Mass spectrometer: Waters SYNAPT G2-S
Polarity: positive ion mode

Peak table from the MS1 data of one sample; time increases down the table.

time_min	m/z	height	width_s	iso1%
4.07	264.121	2.0e3	4	-
4.07	177.127	1.9e3	6	-
4.07	399.159	1.9e3	6	-
4.07	463.087	1.8e3	5	-
4.07	295.188	1.8e3	5	-
4.07	459.154	1.8e3	5	-
4.07	381.210	1.5e3	5	-
4.07	149.133	1.4e3	5	-
4.07	149.097	1.2e3	8	-
4.07	224.129	1.1e3	5	-
4.07	307.166	1.1e3	6	-
4.07	459.191	1.1e3	5	-
4.07	375.200	1.0e3	5	-
4.07	107.086	9.3e2	5	-
4.07	159.117	7.5e2	5	-
4.07	287.053	7.5e2	9	-
4.07	429.119	7.3e2	4	-
4.07	295.152	7.0e2	9	-
4.07	121.102	6.3e2	5	-
4.07	118.065	4.6e2	7	-
4.07	299.127	4.0e2	8	-
4.07	223.170	3.8e2	7	-
4.08	265.143	1.8e3	5	20
4.08	444.223	1.8e3	3	-
4.08	258.171	7.3e2	3	-
4.08	247.133	4.6e2	7	-
4.08	426.174	4.3e2	6	-
4.08	253.142	3.5e2	6	-
4.10	165.055	2.6e3	5	-
4.10	349.125	2.2e3	4	-
4.10	207.066	2.0e3	4	-
4.10	449.178	1.6e3	6	-
4.10	165.091	9.6e2	6	-
4.10	239.059	8.2e2	3	-
4.10	132.081	6.9e2	4	-
4.10	425.213	6.5e2	5	-
4.10	137.096	6.0e2	8	-
4.10	151.075	5.7e2	4	-
4.10	267.120	5.2e2	9	-
4.10	385.147	4.3e2	4	-
4.10	285.100	4.2e2	3	-
4.10	206.119	3.7e2	9	-
4.10	299.091	3.7e2	7	-
4.12	347.113	1.4e3	4	-
4.12	178.086	8.4e2	5	-
4.12	363.081	3.6e2	5	-
4.14	309.087	1.8e3	4	-
4.14	485.118	1.5e3	6	35
4.14	459.091	1.4e3	4	-
4.14	252.159	7.7e2	5	-
4.14	270.170	6.6e2	7	-
4.14	283.059	5.1e2	4	-
4.14	131.089	4.2e2	4	-
4.15	325.055	4.0e2	17	-
4.17	231.076	4.0e3	5	12
4.17	325.151	2.9e3	5	18
4.17	229.122	1.6e3	5	-
4.17	411.198	9.9e2	4	-
4.17	185.070	5.2e2	5	-
4.17	281.173	4.8e2	16	-
4.17	325.062	4.8e2	8	-
4.17	211.169	4.4e2	4	-
4.19	196.144	1.9e3	5	-
4.19	308.146	1.0e3	4	-
4.19	280.152	6.1e2	4	-
4.20	233.079	1.4e3	6	20
4.20	240.159	1.1e3	5	-
4.20	268.154	1.0e3	7	-
4.20	149.060	7.6e2	10	-
4.20	180.985	4.4e2	21	-
4.22	220.170	8.1e2	4	-
4.22	151.112	7.8e2	4	-
4.22	250.143	4.7e2	7	-
4.22	164.107	4.5e2	6	-
4.24	323.058	7.0e3	16	20
4.24	385.183	9.1e2	12	-
4.24	113.964	8.0e2	119	-
4.24	213.021	5.5e2	16	-
4.24	375.970	4.8e2	15	-
4.24	365.025	3.8e2	6	-
4.26	251.162	2.6e3	5	17
4.26	339.053	2.0e3	14	-
4.26	367.021	1.0e3	20	-
4.26	393.022	9.5e2	20	23
4.26	175.149	6.3e2	5	-
4.26	407.049	5.7e2	15	23
4.26	436.002	4.7e2	21	-
4.26	223.095	3.6e2	8	-
4.27	362.008	6.0e2	20	-
4.27	416.995	5.6e2	17	-
4.27	376.999	3.9e2	12	-
4.27	437.009	3.8e2	18	-
4.27	297.169	3.5e2	14	-
4.29	173.133	1.5e3	7	21
4.29	133.101	1.2e3	8	-
4.29	421.037	1.2e3	19	-
4.29	376.977	5.6e2	25	-
4.29	309.165	3.6e2	20	-
4.31	191.143	4.2e3	6	15
4.31	407.167	4.1e3	6	28
4.31	485.190	1.1e3	5	-
4.31	109.066	7.5e2	6	-
4.31	135.081	6.5e2	8	-
4.31	131.085	5.2e2	8	-
4.34	361.005	3.7e3	21	-
4.34	123.044	3.0e3	21	-
4.34	367.174	1.6e3	5	-
4.34	209.153	1.3e3	5	-
4.34	423.138	9.1e2	6	-
4.34	231.137	7.8e2	5	-
4.34	301.070	7.6e2	7	-
4.34	313.065	5.8e2	20	-
4.34	331.076	4.1e2	13	-
4.34	249.111	4.1e2	40	-
4.34	340.058	3.7e2	7	-
4.34	799.164	3.6e2	10	-
4.35	372.238	1.9e3	9	24
4.35	308.147	1.0e3	7	-
4.35	265.083	9.4e2	15	15
4.35	137.132	8.4e2	4	-
4.35	360.147	6.9e2	8	-
4.35	130.050	5.1e2	5	-
4.37	237.146	2.2e3	6	-
4.37	207.100	9.1e2	7	-
4.37	167.107	8.8e2	6	-
4.37	181.122	3.8e2	5	-
4.37	293.136	3.8e2	8	-
4.37	415.196	3.5e2	6	-
4.39	243.102	3.3e3	21	20
4.39	133.065	1.1e3	18	-
4.39	107.050	1.1e3	19	-
4.39	151.112	6.7e2	6	-
4.39	334.204	4.5e2	5	-
4.39	266.139	3.7e2	7	-
4.40	299.129	8.0e2	5	-
4.40	281.117	7.8e2	4	-
4.40	170.060	7.1e2	4	-
4.40	394.222	6.2e2	5	-
4.40	286.107	5.3e2	7	-
4.40	382.996	4.5e2	17	-
4.40	264.123	4.0e2	5	-
4.42	379.136	1.4e3	5	19
4.42	275.091	1.3e3	5	-
4.42	321.037	6.0e2	4	-
4.42	195.102	5.0e2	6	-
4.42	451.123	4.5e2	5	-
4.44	259.097	1.1e3	4	-
4.44	497.068	9.2e2	4	-
4.44	475.087	8.0e2	4	-
4.46	193.121	4.5e2	11	-
4.46	429.991	4.0e2	35	-
4.49	271.060	5.8e3	32	-
4.49	261.074	4.4e2	5	-
4.51	412.142	5.6e3	6	26
4.51	277.047	3.4e3	5	18
4.51	325.212	2.3e3	4	-
4.51	364.139	2.0e3	5	23
4.51	239.059	1.4e3	5	-
4.51	458.202	9.1e2	6	-
4.51	285.101	7.7e2	6	-
4.51	223.094	7.6e2	5	-
4.51	299.091	6.7e2	4	-
4.51	293.042	5.6e2	20	-
4.51	188.107	5.5e2	6	-
4.51	199.075	4.5e2	4	-
4.51	359.035	4.2e2	21	-
4.51	173.084	3.9e2	5	-
4.51	243.080	3.5e2	5	-
4.52	265.142	1.0e3	13	-
4.52	236.110	9.3e2	6	20
4.52	299.128	8.7e2	5	-
4.52	390.122	8.3e2	4	-
4.52	344.152	7.5e2	11	-
4.52	271.076	7.3e2	4	-
4.52	247.132	5.4e2	8	-
4.52	165.091	5.2e2	6	-
4.54	272.063	1.1e3	32	-
4.54	560.329	3.6e2	5	-
4.54	281.117	3.5e2	7	-
4.56	257.081	5.1e3	6	18
4.56	163.040	8.0e2	7	-
4.56	267.157	6.3e2	4	-
4.56	137.988	4.8e2	15	-
4.56	345.189	4.4e2	15	-
4.58	218.212	1.4e3	4	-
4.58	353.066	1.2e3	6	-
4.58	581.667	3.5e2	5	91
4.60	351.017	3.2e3	34	18
4.60	372.238	9.4e2	5	-
4.60	194.118	7.5e2	5	-
4.60	109.102	4.2e2	8	-
4.62	226.144	1.8e3	6	-
4.62	158.003	1.2e3	75	-
4.62	251.163	5.5e2	8	-
4.62	720.414	4.9e2	6	83
4.62	390.155	3.6e2	6	-
4.64	406.186	1.9e3	6	26
4.64	266.137	6.3e2	7	-
4.64	272.149	4.4e2	5	-
4.64	163.043	4.1e2	7	-
